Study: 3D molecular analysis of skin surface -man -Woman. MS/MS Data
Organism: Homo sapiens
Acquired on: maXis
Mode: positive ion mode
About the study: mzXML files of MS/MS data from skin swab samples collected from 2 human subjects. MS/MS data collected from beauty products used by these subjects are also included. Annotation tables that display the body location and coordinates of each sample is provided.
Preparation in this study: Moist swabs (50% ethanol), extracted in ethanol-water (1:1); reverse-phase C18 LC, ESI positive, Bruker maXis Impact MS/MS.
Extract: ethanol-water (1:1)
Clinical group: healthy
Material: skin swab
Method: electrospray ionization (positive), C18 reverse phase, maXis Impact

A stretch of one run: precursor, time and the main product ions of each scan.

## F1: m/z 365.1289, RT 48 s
ProductMz|Height
177.0672|16
184.9798|12
238.0246|5
242.8793|22
248.0838|16
251.0930|19
296.8004|18
308.2376|17
352.0401|11
355.8820|17
365.1337|100

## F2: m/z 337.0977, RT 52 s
ProductMz|Height
134.0540|89
163.1561|41
238.0371|66
296.0434|100
311.1801|79
333.2309|59
335.1775|38

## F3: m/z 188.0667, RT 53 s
ProductMz|Height
93.9529|64
105.9646|88
118.0640|78
132.1001|80
142.0628|78
144.0769|64
145.9535|56
146.0618|100
185.9233|76

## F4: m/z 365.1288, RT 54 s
ProductMz|Height
132.0428|75
137.0594|85
142.1672|85
150.0528|91
179.0779|77
182.0035|62
192.8804|62
194.9035|68
220.0635|70
234.0953|74
237.9541|66
238.9038|66
269.0490|94
272.0707|70
282.9721|87
299.1781|83
301.1402|87
305.9811|66
332.2759|68
357.2315|77
363.2492|81
363.2758|100

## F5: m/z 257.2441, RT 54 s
ProductMz|Height
113.9866|60
136.9313|94
152.8893|87
153.1281|92
168.0299|60
207.1752|34
212.1377|74
217.1091|95
219.2051|63
227.1557|100
236.9420|42
237.2209|74
241.1084|50
255.1146|66
255.2354|52

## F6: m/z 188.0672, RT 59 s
ProductMz|Height
115.0566|16
116.0614|12
118.0725|21
119.9574|14
128.9508|11
134.9450|13
136.9663|12
141.9656|12
143.0704|15
144.0770|12
146.0584|31
147.0593|14
151.0736|8
155.9637|15
163.1104|15
166.0723|13
168.9575|12
168.9781|12
169.1231|15
171.0283|12
178.0035|9
188.0692|100

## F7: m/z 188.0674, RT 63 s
ProductMz|Height
89.9679|22
104.0961|13
105.8642|15
115.0537|22
116.9357|19
118.0684|21
119.8506|26
124.9212|15
125.0968|16
127.0502|16
140.0323|20
143.0731|19
144.0768|22
146.0600|34
147.0689|15
151.0369|20
152.0832|16
166.9789|31
167.9732|19
180.9953|18
182.0384|31
188.0700|100

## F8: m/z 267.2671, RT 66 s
ProductMz|Height
101.1264|82
106.8514|82
136.9243|24
183.1087|51
205.0292|82
206.0250|67
212.9210|63
227.2366|96
229.1517|100
229.2060|63
249.2514|74
251.0142|76
251.1908|45
265.1436|55
265.1844|78
265.2136|63
265.2542|96

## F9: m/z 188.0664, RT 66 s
ProductMz|Height
115.0515|100
116.0485|53
117.0541|65
118.0663|63
119.0023|28
121.9625|82
131.9628|54
135.9919|86
146.0645|97
148.9537|90
152.0340|74
152.9508|67
161.9684|77
163.9578|19
165.9799|37
170.0587|67
176.1415|86
181.9497|26

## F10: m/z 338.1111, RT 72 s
ProductMz|Height
85.0566|18
206.0649|67
206.0963|76
224.2162|60
225.1082|82
230.1228|55
239.1497|100
247.9020|47
274.7032|75
277.1961|58
296.1389|58
298.2181|67
321.1631|38
334.0521|33

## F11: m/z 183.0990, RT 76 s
ProductMz|Height
113.9665|66
125.9890|52
141.0516|39
141.9553|47
159.9710|38
163.0290|42
167.1024|28
181.0703|41
183.1002|100

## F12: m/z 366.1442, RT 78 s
ProductMz|Height
112.0272|86
121.0344|68
170.9865|56
197.0404|82
233.1004|100
243.0809|72
245.0491|48
263.0721|82
269.0814|90
284.0040|80
286.9701|72
301.1451|72
306.2350|64
319.1474|48
319.2007|52
324.1698|48
325.1165|76
325.1991|68
342.1767|64
346.1904|80
349.1221|58
364.0611|92

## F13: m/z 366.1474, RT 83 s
ProductMz|Height
146.0594|65
197.8293|85
200.2244|45
202.2516|67
208.8545|67
209.9173|85
214.0437|62
217.0359|95
219.0255|69
230.2198|55
237.0371|65
249.1888|85
251.2415|55
290.9017|84
303.0568|100
323.1640|60
324.3064|53
325.1852|84
336.2460|73
342.1881|75
350.1088|75
363.6819|60

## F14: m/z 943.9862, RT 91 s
ProductMz|Height
259.1320|5
384.1813|21
539.0964|24
572.8444|17
585.1332|22
591.1086|27
688.3210|23
692.9710|19
694.9476|32
722.7773|30
822.7355|13
895.9719|16
922.0566|12
943.9830|100

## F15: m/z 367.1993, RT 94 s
ProductMz|Height
134.1069|13
154.9585|14
205.0976|19
219.2787|11
246.1035|20
276.8517|18
284.1383|11
291.9684|15
307.9686|4
315.1953|14
324.0338|13
325.0305|5
341.2386|19
358.1121|19
365.1309|100
365.2256|13

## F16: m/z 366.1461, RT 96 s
ProductMz|Height
98.0026|27
146.0569|34
163.9070|18
188.0652|43
203.0534|25
209.0041|38
235.1624|27
256.7703|26
272.9875|31
278.8557|40
301.1506|27
318.1955|29
319.1406|24
342.1623|24
361.7335|29
366.1420|100

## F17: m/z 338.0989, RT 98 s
ProductMz|Height
89.1035|19
143.0705|46
149.0841|41
152.9485|29
154.9265|32
178.1496|48
181.0463|89
183.0873|65
195.8021|51
223.1004|67
231.0419|100
281.1372|54
291.0715|68
295.0443|59
295.7593|57
296.1462|54
296.2215|59
321.3205|30
326.1406|25
335.1885|68
336.0636|54

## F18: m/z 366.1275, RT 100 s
ProductMz|Height
195.0896|51
203.8709|20
204.0529|56
210.8900|63
252.0939|42
283.1461|100
285.8823|62
286.7006|17
287.9691|52
301.2195|72
305.9427|61
339.2122|49
340.2393|55
341.1909|65
342.1732|46
342.4015|25
343.1790|31
364.3120|45

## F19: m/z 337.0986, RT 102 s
ProductMz|Height
92.8718|16
120.9929|13
193.0822|17
218.7545|7
261.8857|12
273.1124|9
289.9248|11
293.1737|17
307.9619|4
313.2162|7
335.1793|12
335.2794|8
337.1036|100

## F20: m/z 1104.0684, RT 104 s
ProductMz|Height
117.9906|35
118.0598|5
145.1444|28
182.0922|25
183.0983|100
185.1019|37
372.8831|36
523.1632|34
702.8474|7
719.9247|22
821.7162|9
873.1961|18
925.4103|17
939.0591|23
943.9627|34
993.7934|12
1012.0217|20

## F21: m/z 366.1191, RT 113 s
ProductMz|Height
108.1185|49
125.0926|76
126.9740|85
179.1551|66
190.1206|76
207.0921|54
234.1227|54
240.0403|51
240.2038|25
251.0648|46
292.2849|100
302.0838|36
323.9336|63
328.9501|76
333.3143|34
337.9268|75
339.8394|81
353.2326|64

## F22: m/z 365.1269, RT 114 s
ProductMz|Height
88.9626|45
114.0992|60
182.1378|23
183.0953|62
198.2213|60
198.8326|65
199.8471|68
213.1070|60
228.9440|100
239.1099|87
251.0907|40
271.1064|70
283.1596|80
284.1250|48
307.3788|60
309.8613|58
315.9981|67
321.2169|72
325.0128|80
326.1404|67
342.1769|62
362.4341|30

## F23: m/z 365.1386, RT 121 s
ProductMz|Height
183.0950|11
190.8537|10
191.0353|14
201.0021|12
229.7967|10
251.1054|12
276.0076|10
283.8127|10
295.8819|11
301.0292|9
307.2667|13
310.0816|12
319.2041|14
319.3001|12
325.9962|13
326.8196|14
330.0009|17
337.1730|9
338.6512|15
347.2353|13
347.2946|12
365.1362|100

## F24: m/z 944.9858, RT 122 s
ProductMz|Height
352.9367|8
448.7682|30
451.7964|53
487.8909|42
540.9005|52
639.0397|30
640.3535|78
648.8530|72
696.4548|20
772.7002|62
784.5964|56
922.8128|67
944.9968|100

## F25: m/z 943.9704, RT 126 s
ProductMz|Height
155.1345|49
303.8227|100
442.7846|76
443.0485|63
504.8430|71
536.5170|76
566.1151|39
595.8516|59
605.5640|69
640.8730|39
656.0065|57
662.6605|53
665.9847|73
677.8818|84
687.8783|47
763.2911|49
764.2702|78
789.9974|84
791.6598|33
795.7250|65
876.8690|51
885.1573|39

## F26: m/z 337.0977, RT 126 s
ProductMz|Height
142.9394|75
163.1153|100
170.8538|38
172.0004|100
178.0618|75
179.8830|96
182.1753|81
195.1285|27
213.1418|87
225.1113|65
255.1048|83
262.9947|94
296.1424|60
296.8313|81
314.1396|35
334.0122|52
334.9987|92
335.0679|67

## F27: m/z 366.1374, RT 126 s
ProductMz|Height
183.2110|26
189.0353|11
233.0731|18
246.9722|21
254.9141|22
308.0839|23
319.1440|8
324.1914|21
341.2238|9
349.1334|19
366.1359|100

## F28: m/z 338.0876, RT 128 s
ProductMz|Height
119.9595|64
164.9865|76
251.7179|69
258.7322|78
268.0834|78
302.8833|85
311.1940|58
319.0658|47
319.1784|100
322.0841|84
336.0670|64

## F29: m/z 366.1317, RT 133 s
ProductMz|Height
198.1931|82
282.1054|28
289.1287|100
291.1017|84
305.2363|54
324.1555|56
342.1693|78
347.9183|38
358.1610|72

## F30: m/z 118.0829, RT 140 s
ProductMz|Height
118.0920|100
